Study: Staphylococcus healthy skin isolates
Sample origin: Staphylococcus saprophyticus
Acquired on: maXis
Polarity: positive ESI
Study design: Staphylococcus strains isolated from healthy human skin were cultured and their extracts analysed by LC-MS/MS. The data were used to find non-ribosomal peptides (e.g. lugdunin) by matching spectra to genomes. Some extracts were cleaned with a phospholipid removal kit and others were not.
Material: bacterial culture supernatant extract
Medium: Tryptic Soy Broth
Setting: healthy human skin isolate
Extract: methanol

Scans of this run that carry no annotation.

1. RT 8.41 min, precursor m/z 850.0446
220.1326 526; 228.8883 573; 232.8896 876; 245.9354 1115; 247.9016 510; 247.9314 748; 256.9532 669; 262.8190 589; 267.9679 541; 268.9311 701; 276.9610 1051; 319.9250 1226; 391.9060 526; 412.9366 621; 431.8875 796; 431.9362 621; 439.9727 589; 471.8906 764; 483.0000 510; 485.3583 812; 486.1705 971; 511.3473 669; 523.9587 812; 565.9395 892; 635.9056 796; 637.2028 541; 655.9764 717; 675.9872 1130; 789.9656 828; 807.9224 1576; 808.0074 10000; 808.8563 1194; 809.0110 1083; 810.0093 1401; 831.5932 621; 850.0560 3359

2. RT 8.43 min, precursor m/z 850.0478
184.9634 1050; 208.9767 1371; 215.9756 2012; 224.0250 1516; 234.9648 1108; 245.9372 1779; 246.9172 1166; 248.9096 2100; 249.9054 1866; 251.9535 1371; 254.9728 1254; 258.9668 1691; 263.7930 1691; 299.9174 1283; 304.9574 1604; 312.1466 1575; 319.9096 1428; 324.9311 1632; 358.8538 1108; 360.2964 1108; 360.3285 1779; 404.1790 1516; 419.9848 1604; 465.3237 1108; 471.9676 1428; 509.3959 1254; 511.3317 1137; 544.7610 1224; 655.9747 1661; 670.8545 1428; 675.9616 2419; 695.9376 1924; 739.4263 1108; 807.4317 1224; 808.0021 10000; 809.0142 4141

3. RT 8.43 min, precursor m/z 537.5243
113.0628 674; 153.1326 959; 197.1137 420; 198.1394 600; 200.0924 989; 200.8640 555; 281.2925 2729; 282.2144 750; 282.2791 10000; 283.2845 2039; 284.2772 735; 299.1960 630; 299.2729 600; 299.3113 2625; 360.3255 690; 396.1971 690; 471.4042 809; 477.3080 690; 495.2950 660; 495.3668 555; 535.3685 420; 535.5702 360

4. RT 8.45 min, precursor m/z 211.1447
98.0605 8222; 166.1333 10000; 183.1519 3548

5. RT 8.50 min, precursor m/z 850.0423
219.1016 1288; 227.9279 942; 230.9274 989; 245.9409 1011; 256.9750 1586; 258.9695 782; 272.9330 1218; 317.9444 828; 324.9364 1241; 338.9152 942; 338.9431 1288; 368.9637 1310; 388.9860 1080; 404.0865 851; 404.1960 782; 410.9981 1127; 413.2914 1172; 423.1778 1379; 451.9658 1149; 471.9593 1241; 482.9996 920; 552.5088 1149; 563.9369 1724; 563.9870 1885; 583.9747 1564; 635.9263 1218; 643.2849 920; 655.9934 1172; 677.0014 920; 694.0113 828; 807.8174 1058; 807.8723 1310; 807.9399 4160; 807.9987 10000; 808.9752 2759; 850.0543 4941

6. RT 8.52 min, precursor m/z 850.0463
182.9751 938; 219.1738 1660; 230.9259 801; 235.9630 820; 236.9666 1035; 248.8567 1328; 248.9185 1406; 264.9236 781; 317.9472 840; 319.1661 1035; 319.9313 1602; 340.9311 1406; 360.3356 1035; 367.9995 801; 452.9540 781; 516.0431 957; 523.9536 898; 543.9734 3242; 552.0115 879; 563.9644 781; 565.5190 859; 583.9670 1914; 584.9767 801; 603.4865 1074; 675.8141 1055; 675.9771 2637; 678.9597 781; 695.9611 840; 791.1266 801; 807.8428 1387; 808.0064 10000; 808.9865 1582; 809.1016 1074; 810.0143 840; 810.7375 918; 850.0518 9277

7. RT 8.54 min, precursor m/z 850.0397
167.9275 996; 204.0593 552; 219.1834 606; 231.1732 538; 236.9584 767; 258.9443 901; 289.0186 673; 320.9202 1010; 431.9414 1320; 469.3391 606; 471.7411 632; 537.4787 511; 543.9552 1036; 544.9656 727; 559.4673 511; 564.1874 525; 571.2582 511; 584.7189 767; 593.5366 538; 635.9575 1251; 675.8492 565; 675.9437 565; 675.9789 714; 676.9409 660; 676.9896 1090; 788.9210 498; 789.4825 888; 807.8175 552; 807.8519 632; 807.9925 10000; 808.2568 552; 808.9356 929; 809.0063 1548; 809.8870 565; 815.3629 660; 850.0372 3647

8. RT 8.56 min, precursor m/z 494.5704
121.0118 4376; 181.8508 3126; 197.1297 10000; 204.1865 4845; 216.9788 7500; 252.8837 5624; 284.7908 7031; 295.0049 8124; 325.2955 5000; 341.2709 8124; 380.1216 5783; 385.0713 5469; 415.4038 7500; 431.0078 7655; 458.4218 7814; 480.2207 6721; 491.4316 6407

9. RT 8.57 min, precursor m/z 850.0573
170.0622 805; 215.9724 524; 219.1797 451; 239.9507 695; 245.9315 1281; 275.9210 805; 299.9297 756; 330.9641 451; 339.9274 732; 359.9376 573; 369.9655 598; 371.1034 585; 372.1096 512; 378.9488 549; 380.2207 659; 409.9467 585; 430.9543 536; 434.9318 659; 437.2213 671; 440.9757 536; 481.9539 878; 523.9677 512; 535.8234 634; 563.1743 598; 563.9822 488; 635.9568 854; 675.9661 1914; 687.4236 781; 693.3799 622; 694.0035 695; 786.4124 500; 807.8928 646; 808.0042 10000; 808.9329 1219; 809.0097 1464; 810.0234 524

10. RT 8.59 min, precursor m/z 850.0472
177.1737 1257; 196.9916 1383; 204.9824 1300; 219.1760 944; 243.9352 1006; 279.9405 1111; 284.8151 1132; 290.9168 1195; 299.9301 1342; 302.9192 1027; 328.9601 964; 335.9506 1216; 339.0013 1006; 339.8821 985; 340.9215 1090; 388.9669 922; 391.9142 1111; 430.2788 1069; 451.9484 964; 472.9408 1048; 482.7852 1174; 505.9349 1153; 523.8807 1027; 523.9747 1467; 543.9659 1824; 572.5252 964; 584.0033 985; 620.5671 1111; 675.9199 922; 675.9803 1593; 678.9564 922; 807.8565 1405; 807.9110 1992; 807.9984 10000; 808.9642 1865; 809.0277 2600

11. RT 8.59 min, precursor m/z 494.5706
159.1031 878; 233.1308 1039; 242.2847 896; 281.8283 394; 284.7988 896; 343.8169 251; 377.2777 1129; 429.3077 305; 457.4396 789; 492.2828 1022; 494.5684 10000

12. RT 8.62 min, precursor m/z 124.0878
123.0972 1411; 124.0869 10000

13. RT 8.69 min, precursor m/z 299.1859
163.1465 4119; 184.8831 2942; 249.9840 1242; 257.2713 2223; 297.2406 2353; 299.1869 10000

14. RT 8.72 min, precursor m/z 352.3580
97.0991 808; 121.1038 1212; 123.0948 646; 128.1016 1758; 166.0848 768; 170.1518 303; 183.8833 1071; 189.1743 1212; 198.1900 828; 219.2134 707; 223.1998 768; 235.1136 788; 257.2442 1152; 268.2614 1192; 284.2876 1354; 284.3010 2000; 296.0081 424; 313.2667 1373; 313.3188 1616; 315.1200 1354; 335.2711 970; 335.3399 3374; 336.3383 2122; 352.3600 10000

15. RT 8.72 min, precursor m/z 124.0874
104.1675 384; 124.0879 10000

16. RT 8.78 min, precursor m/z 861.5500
163.1120 2219; 164.1121 528; 219.1695 757; 267.1224 724; 309.1304 640; 323.1848 799; 365.1886 514; 415.1735 10000; 416.1823 1851; 417.1800 542; 471.1197 477; 471.2353 9141; 472.2428 2061; 473.2297 458; 527.3008 8081; 528.3046 2406; 529.2933 860; 563.2281 1355; 564.2288 692; 581.2284 1720; 619.2792 981; 637.3065 2323; 638.3185 841; 675.3381 1490; 676.3624 706; 693.2935 617; 693.3638 3845; 694.3706 1248; 695.3663 542; 731.4132 2117; 732.4277 818; 733.4283 486; 749.4260 4382; 750.3612 939; 750.4319 2075; 751.4319 724

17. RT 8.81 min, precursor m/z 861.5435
121.0761 1675; 149.0628 1274; 163.0947 1625; 163.1137 4026; 204.0584 1175; 205.1283 1175; 259.1707 9551; 260.1572 1125; 267.1238 1050; 309.1404 1000; 323.1805 1025; 324.1841 1575; 347.0250 875; 365.2139 1050; 390.9202 1050; 414.1631 900; 415.1747 10000; 416.1751 2725; 471.2365 3474; 472.2412 3975; 473.2542 1300; 527.2979 4800; 528.2926 2776; 563.2365 1075; 583.3494 1274; 597.3026 1225; 638.3099 1175; 675.3748 2375; 677.3570 1125; 692.4034 1225; 693.3637 1550; 694.3544 2050; 749.3157 1300; 750.3958 1050; 750.4628 3525; 787.4409 950

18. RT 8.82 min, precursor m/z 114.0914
113.0678 1151; 114.0913 10000

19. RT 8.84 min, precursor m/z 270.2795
269.1397 1830; 270.2873 10000

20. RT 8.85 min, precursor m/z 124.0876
123.0850 999; 123.9627 533; 124.0447 568; 124.0618 1428; 124.0883 10000

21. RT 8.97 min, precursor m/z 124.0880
123.0793 423; 123.0961 1322; 124.0613 1104; 124.0861 10000

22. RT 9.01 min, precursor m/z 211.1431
122.0651 8553; 123.0830 6811; 165.1448 10000; 183.1505 7102; 184.1521 5073; 194.1175 3767

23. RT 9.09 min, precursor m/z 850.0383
155.0025 950; 165.9458 757; 177.9803 612; 183.0845 1063; 186.1261 660; 188.0696 1111; 189.1246 789; 213.1027 966; 228.9029 805; 283.0881 757; 299.9385 628; 300.9354 709; 410.9892 789; 426.9360 580; 429.9540 644; 439.1975 596; 458.7133 901; 490.9274 660; 495.2478 822; 544.9686 580; 551.3064 612; 584.9601 676; 665.4492 1191; 669.0386 531; 675.9049 692; 675.9525 2045; 675.9866 1562; 685.4112 789; 685.4426 1305; 790.9258 886; 807.9948 10000; 808.9865 2737; 809.0518 1014; 809.9851 580; 837.3802 596; 850.0502 5474

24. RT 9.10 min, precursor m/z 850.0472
175.9898 741; 183.0272 867; 215.9524 741; 245.9301 1219; 256.9868 591; 299.9064 767; 299.9378 854; 317.9478 641; 320.9209 603; 339.9485 528; 340.1770 741; 359.9263 666; 370.9909 666; 425.3065 817; 431.9516 892; 451.8677 678; 451.9387 653; 469.9795 603; 538.5629 565; 543.9852 578; 563.9886 1256; 583.9667 1030; 655.9725 1231; 663.4322 1042; 675.9627 1871; 685.3954 967; 685.4502 1344; 686.4615 691; 695.9671 616; 803.8267 591; 808.0009 10000; 808.9633 729; 809.0084 1959; 810.0013 1256; 847.5129 553; 850.0458 2927

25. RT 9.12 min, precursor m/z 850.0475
157.1231 695; 167.1060 620; 175.1361 682; 184.1355 608; 189.0759 558; 191.9690 633; 194.0018 992; 206.8925 447; 299.9262 869; 342.9276 782; 348.9856 509; 419.9886 571; 431.9283 595; 439.2029 558; 451.9590 782; 462.9414 509; 469.9379 633; 471.9600 533; 482.0177 1278; 487.2771 608; 551.9792 806; 564.9431 459; 568.9563 533; 585.0023 459; 663.4406 608; 675.9924 1886; 677.9897 595; 685.4495 459; 807.8215 819; 807.8796 695; 807.9904 10000; 809.0034 2395; 810.0012 943; 845.6763 757; 847.5628 459; 850.0508 5283

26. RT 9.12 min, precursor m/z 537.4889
93.0120 584; 95.0820 953; 109.1037 1410; 183.1375 610; 193.1969 661; 225.0444 406; 225.2188 559; 263.2715 318; 282.2635 331; 282.3093 470; 283.2775 165; 286.7707 203; 288.1037 762; 299.0585 991; 371.0880 419; 434.5023 381; 484.5190 496; 495.5242 406; 530.9485 241; 532.0922 457; 537.4927 10000

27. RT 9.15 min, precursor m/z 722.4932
82.0664 1265; 179.1045 1057; 326.1565 867; 327.0716 2825; 327.2985 901; 328.0851 728; 383.1418 2478; 384.1565 867; 389.2126 710; 439.1320 988; 439.1736 2964; 439.1968 3223; 440.2137 1785; 451.0213 797; 495.1747 815; 495.2183 988; 495.2672 8301; 496.1424 745; 496.2417 1698; 496.2727 2964; 537.3649 815; 551.3221 8857; 551.4932 2028; 552.3363 5112; 566.5261 988; 607.3821 6587; 608.3577 1005; 608.3962 3413; 609.4078 953; 663.3353 1456; 663.4495 10000; 664.4471 6865; 665.4321 1283; 665.4619 1351; 685.4423 1647; 720.4329 970

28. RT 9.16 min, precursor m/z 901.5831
82.0879 302; 183.0541 395; 183.0717 546; 195.0001 539; 203.1044 331; 241.1009 438; 243.2250 331; 259.1677 783; 299.2511 496; 300.2362 388; 313.2661 474; 314.2758 704; 352.0053 316; 365.1014 424; 405.1325 611; 406.1338 302; 478.9676 352; 520.9526 345; 524.4741 294; 529.4981 359; 538.4639 460; 538.5075 603; 589.2755 302; 617.3193 374; 645.2770 345; 645.3419 1588; 646.3380 359; 647.3620 417; 659.3629 1307; 660.3599 524; 662.3812 287; 708.9100 417; 761.4522 294; 799.6509 287; 816.0589 280; 901.5812 10000

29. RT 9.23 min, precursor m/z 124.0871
120.8615 314; 124.0871 10000

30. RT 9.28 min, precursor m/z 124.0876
123.0931 1471; 124.0532 1393; 124.0860 10000

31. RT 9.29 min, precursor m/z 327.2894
185.1604 541; 200.1526 1030; 238.8761 471; 270.2494 227; 327.2906 10000

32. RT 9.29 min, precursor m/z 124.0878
123.0818 1415; 124.0869 10000; 124.1124 255

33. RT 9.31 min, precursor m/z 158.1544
115.9588 690; 158.1556 10000

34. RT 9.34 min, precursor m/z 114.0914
87.0670 2162; 114.0942 10000

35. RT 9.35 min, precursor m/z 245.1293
98.9190 2568; 120.0836 2568; 154.0751 2129; 199.1456 372; 245.1317 10000

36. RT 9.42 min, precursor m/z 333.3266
80.9187 1310; 107.0689 1422; 140.9061 429; 204.9662 903; 277.0592 903; 290.8245 1016; 331.2111 1648; 333.3233 10000

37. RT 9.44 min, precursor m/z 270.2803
209.0736 8379; 211.1273 9189; 221.9938 10000; 233.0269 5408

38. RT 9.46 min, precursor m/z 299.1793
80.9457 1111; 181.1170 1852; 244.2140 1852; 253.7596 1296; 254.1812 2454; 299.1748 10000

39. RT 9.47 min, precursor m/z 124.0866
123.0957 461; 124.0637 1075; 124.0892 10000; 124.2673 115; 124.2950 317

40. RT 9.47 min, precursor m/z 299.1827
298.2953 1898; 299.1111 1111; 299.1808 10000
